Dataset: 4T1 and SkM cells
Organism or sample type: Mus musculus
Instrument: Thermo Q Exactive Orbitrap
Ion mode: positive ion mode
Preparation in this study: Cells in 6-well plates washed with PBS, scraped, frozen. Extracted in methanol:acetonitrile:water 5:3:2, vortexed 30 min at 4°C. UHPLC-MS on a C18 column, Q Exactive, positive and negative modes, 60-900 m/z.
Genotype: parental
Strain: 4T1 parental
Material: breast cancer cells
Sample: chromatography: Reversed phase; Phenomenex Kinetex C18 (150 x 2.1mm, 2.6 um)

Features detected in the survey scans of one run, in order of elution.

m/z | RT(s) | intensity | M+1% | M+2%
188.128 | 14 | 1.9e4 | - | -
140.082 | 15 | 2.8e4 | - | -
129.054 | 15 | 2.3e4 | - | -
100.014 | 15 | 1.9e4 | - | -
123.550 | 15 | 1.8e4 | - | -
139.050 | 15 | 1.6e4 | - | -
85.040 | 15 | 1.5e4 | - | -
169.017 | 15 | 1.5e4 | - | -
114.026 | 15 | 2.4e4 | - | -
164.067 | 15 | 2.1e4 | - | -
196.993 | 15 | 1.9e4 | - | -
133.101 | 15 | 1.9e4 | - | -
168.999 | 15 | 1.8e4 | - | -
125.038 | 15 | 1.8e4 | - | -
297.242 | 15 | 1.6e4 | - | -
125.972 | 15 | 1.6e4 | - | -
82.019 | 15 | 2.0e4 | - | -
111.080 | 15 | 1.8e4 | - | -
201.148 | 15 | 1.7e4 | - | -
205.086 | 15 | 1.6e4 | - | -
171.185 | 15 | 1.6e4 | - | -
223.169 | 16 | 2.4e4 | - | -
110.522 | 16 | 2.8e5 | - | -
113.023 | 16 | 2.0e4 | - | -
284.266 | 16 | 1.5e4 | - | -
225.185 | 17 | 1.7e4 | - | -
197.117 | 18 | 1.9e4 | - | -
163.002 | 18 | 1.6e4 | - | -
100.030 | 18 | 2.8e4 | - | -
172.133 | 18 | 2.2e4 | - | -
109.515 | 18 | 2.0e4 | - | -
179.064 | 18 | 1.9e4 | - | -
130.522 | 18 | 1.7e4 | - | -
143.981 | 18 | 1.7e4 | - | -
187.959 | 18 | 1.6e4 | - | -
174.976 | 18 | 1.5e4 | - | -
141.978 | 18 | 4.2e4 | - | -
183.985 | 18 | 3.0e4 | - | -
117.102 | 18 | 2.0e4 | - | -
97.065 | 18 | 1.9e4 | - | -
